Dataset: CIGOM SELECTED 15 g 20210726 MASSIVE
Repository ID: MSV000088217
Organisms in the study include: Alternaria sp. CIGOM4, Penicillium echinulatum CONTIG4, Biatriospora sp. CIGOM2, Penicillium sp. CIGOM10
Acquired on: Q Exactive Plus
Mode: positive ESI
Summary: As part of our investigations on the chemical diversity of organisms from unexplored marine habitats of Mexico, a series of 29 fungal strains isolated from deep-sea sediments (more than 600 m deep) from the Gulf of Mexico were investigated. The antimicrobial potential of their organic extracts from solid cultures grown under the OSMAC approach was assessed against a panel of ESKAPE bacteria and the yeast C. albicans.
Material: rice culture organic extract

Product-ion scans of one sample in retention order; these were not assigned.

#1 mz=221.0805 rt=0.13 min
Peak m/z             Relative intensity %
=========================================
58.065               6
84.960               4
90.977               3
111.968              4
113.964              3
119.049              6
129.979              3
131.974              2
134.956              10
139.963              4
149.023              3
150.951              14
152.967              11
153.980              5
154.988              3
157.974              7
163.039              2
168.962              7
175.962              3
178.123              10
178.946              8
196.956              14
198.019              5
198.978              7
199.996              2
200.017              3
206.057              5
221.081              100

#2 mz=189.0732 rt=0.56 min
Peak m/z             Relative intensity %
=========================================
55.935               8
84.960               5
105.935              14
105.963              24
113.964              19
114.972              10
116.952              7
119.975              21
121.965              20
121.974              7
123.945              11
128.951              54
131.974              11
134.962              6
141.959              6
144.982              7
146.961              33
148.977              8
149.961              9
157.047              95
159.969              6
163.940              12
163.964              5
164.983              14
166.988              14
181.951              10
187.075              100
189.073              90

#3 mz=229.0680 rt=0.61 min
Peak m/z             Relative intensity %
=========================================
55.935               1
70.065               2
73.028               1
97.896               1
105.935              4
113.963              1
118.943              1
123.945              1
124.082              1
128.951              4
135.945              3
148.909              1
153.956              1
158.074              1
161.961              7
163.940              19
172.953              1
179.971              4
181.951              16
186.956              1
187.977              1
189.957              1
190.964              1
207.966              1
229.068              100

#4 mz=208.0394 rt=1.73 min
Peak m/z             Relative intensity %
=========================================
58.065               2
64.016               2
73.029               100
74.032               3
84.960               72
89.060               2
102.970              13
115.964              2
120.981              5
125.986              21
143.997              30
153.959              3
155.975              3
160.076              5
162.007              6
167.070              4
184.969              4
185.965              2
191.070              3

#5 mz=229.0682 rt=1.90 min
Peak m/z             Relative intensity %
=========================================
55.935               1
86.096               1
97.108               1
105.935              4
113.964              2
114.971              4
119.975              1
123.945              1
128.951              9
131.015              1
135.946              3
141.958              1
146.961              4
153.956              1
159.969              1
161.961              1
163.940              23
163.965              3
165.141              1
179.971              1
181.951              21
186.956              4
207.967              1
227.140              1
229.068              100

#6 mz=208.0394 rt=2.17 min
Peak m/z             Relative intensity %
=========================================
64.016               2
73.029               84
74.032               2
84.960               100
89.060               2
102.970              20
113.964              2
115.964              3
120.981              7
125.986              31
143.997              48
148.112              2
153.959              2
155.974              3
160.076              2
162.008              8
167.012              3
184.969              5

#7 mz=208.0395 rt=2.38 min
Peak m/z             Relative intensity %
=========================================
58.066               3
64.016               2
73.029               41
73.065               4
84.960               100
102.970              20
115.964              3
120.981              6
123.081              2
125.986              30
133.975              2
143.997              47
147.081              2
155.975              3
160.076              4
162.008              7
167.013              4
184.969              4

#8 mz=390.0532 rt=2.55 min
Peak m/z             Relative intensity %
=========================================
308.000              5
311.995              41
312.998              7
326.011              44
327.014              7
328.012              3
339.990              7
342.026              3
343.026              2
344.021              100
345.024              17
346.022              10
349.027              38
350.030              7
367.037              14
368.040              3

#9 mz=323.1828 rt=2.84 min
Peak m/z             Relative intensity %
=========================================
60.048               1
132.044              1
221.137              1
254.081              14
255.084              2
261.042              1
261.183              4
279.193              1
311.995              1
321.167              1
321.226              1
323.183              100

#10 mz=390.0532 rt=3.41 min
Peak m/z             Relative intensity %
=========================================
308.000              4
311.995              44
312.997              7
326.011              39
327.014              6
328.012              3
339.990              5
342.027              3
343.026              5
344.021              100
345.025              17
346.022              14
349.027              42
350.029              9
367.038              14
368.040              2
369.038              3

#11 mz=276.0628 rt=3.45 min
Peak m/z             Relative intensity %
=========================================
71.914               3
86.096               5
93.070               3
95.085               4
109.064              3
125.096              4
132.044              13
132.054              3
146.024              11
158.060              13
207.065              11
208.076              3
210.092              4
213.923              4
221.108              3
236.071              16
238.086              100
239.089              5
249.102              5
252.067              20
253.881              11
266.066              5
276.062              33

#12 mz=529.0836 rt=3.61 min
Peak m/z             Relative intensity %
=========================================
180.081              1
310.016              3
311.018              1
323.996              2
328.027              6
329.029              1
330.026              1
500.085              2
501.090              9
502.091              3
519.099              2
527.077              6
529.084              100

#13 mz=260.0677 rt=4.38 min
Peak m/z             Relative intensity %
=========================================
126.126              6
238.085              8
260.067              100

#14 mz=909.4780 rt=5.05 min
Peak m/z             Relative intensity %
=========================================
217.047              3
219.065              6
231.065              100
232.069              9
243.175              12
247.060              4
325.143              3
419.220              5
437.232              4
455.243              34
456.247              9

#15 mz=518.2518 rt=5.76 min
Peak m/z             Relative intensity %
=========================================
459.215              3
477.225              100
478.228              28
479.229              2
495.235              5
516.265              8
518.252              10

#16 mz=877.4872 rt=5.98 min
Peak m/z             Relative intensity %
=========================================
231.065              100
232.068              11
439.248              41
440.251              9

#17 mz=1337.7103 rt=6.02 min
Peak m/z             Relative intensity %
=========================================
461.230              100
462.233              22
479.240              7
502.256              12
503.260              3

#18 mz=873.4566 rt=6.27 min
Peak m/z             Relative intensity %
=========================================
189.163              4
231.065              100
232.068              13
437.232              51
438.237              11
439.239              2

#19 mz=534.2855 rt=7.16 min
Peak m/z             Relative intensity %
=========================================
67.054               5
69.034               3
71.086               2
81.034               3
81.070               3
83.049               2
93.070               2
105.070              100
106.073              7
111.044              4
119.049              13
121.065              4
129.055              3
177.127              15
178.131              3
238.086              27
239.090              8
249.112              13
250.116              2

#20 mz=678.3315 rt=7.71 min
Peak m/z             Relative intensity %
=========================================
57.070               7
184.073              10
337.023              12
393.086              23
394.090              2
469.118              8
525.180              60
526.185              16
581.243              100
582.247              28
637.301              5
638.305              4

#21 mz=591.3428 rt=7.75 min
Peak m/z             Relative intensity %
=========================================
146.024              66
147.027              5
177.066              100
178.070              7
224.070              4
252.065              27
253.068              3
255.113              2
280.060              68
281.063              10
298.073              2

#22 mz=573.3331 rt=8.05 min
Peak m/z             Relative intensity %
=========================================
146.024              55
147.027              4
177.066              100
178.070              8
208.076              2
236.071              24
237.074              3
239.118              2
264.066              36
265.069              5

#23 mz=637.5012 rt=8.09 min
Peak m/z             Relative intensity %
=========================================
325.235              15
326.238              2
335.256              10
336.258              2
637.501              100

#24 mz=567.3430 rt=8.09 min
Peak m/z             Relative intensity %
=========================================
146.024              69
147.027              4
177.066              100
178.069              8
224.070              4
252.065              30
253.069              4
280.060              79
281.063              11
298.070              3

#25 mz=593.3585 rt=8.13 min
Peak m/z             Relative intensity %
=========================================
146.024              68
147.027              5
177.066              100
178.069              8
224.071              4
252.065              27
253.069              4
255.112              3
280.060              74
281.064              10
298.071              3

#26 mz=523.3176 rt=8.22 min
Peak m/z             Relative intensity %
=========================================
146.024              60
147.027              3
177.066              100
178.069              7
208.076              3
236.071              26
237.074              3
239.118              2
264.065              38
265.069              6

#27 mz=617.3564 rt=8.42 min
Peak m/z             Relative intensity %
=========================================
109.101              3
173.069              80
174.072              6
177.066              3
183.052              6
195.099              4
199.048              17
201.064              5
219.065              2
317.089              13
318.094              3
319.223              8
321.240              3
335.100              16
336.103              3
337.235              17
338.237              5
339.084              36
421.271              4
437.315              3
449.266              10
568.302              4
599.346              100
599.448              3
600.349              37
601.353              5
615.342              6
615.458              13

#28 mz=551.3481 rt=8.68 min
Peak m/z             Relative intensity %
=========================================
146.024              61
147.027              3
177.066              100
178.069              8
208.076              3
236.071              24
237.074              3
239.118              3
264.065              37
265.069              6

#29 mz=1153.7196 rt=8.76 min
Peak m/z             Relative intensity %
=========================================
146.024              37
147.027              2
177.066              100
178.069              8
236.070              16
237.074              2
239.118              3
264.065              49
265.069              6
282.076              2

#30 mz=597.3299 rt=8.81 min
Peak m/z             Relative intensity %
=========================================
172.060              3
173.069              100
174.072              6
183.053              9
199.048              20
286.047              3
317.090              16
318.094              3
335.101              4
419.256              10
420.259              3
435.298              3
447.251              11
448.257              3
566.286              8
567.292              3
597.330              90

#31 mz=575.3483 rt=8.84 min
Peak m/z             Relative intensity %
=========================================
67.054               2
81.070               2
95.086               5
101.071              10
146.024              57
177.066              100
178.070              8
236.071              24
264.065              41
265.068              5

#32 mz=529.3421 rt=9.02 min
Peak m/z             Relative intensity %
=========================================
57.070               4
60.045               2
69.070               3
71.086               8
73.029               3
83.086               2
85.101               4
89.059               3
96.915               4
105.001              19
179.924              2
222.113              2
249.102              100
250.105              14
313.275              2
390.072              2
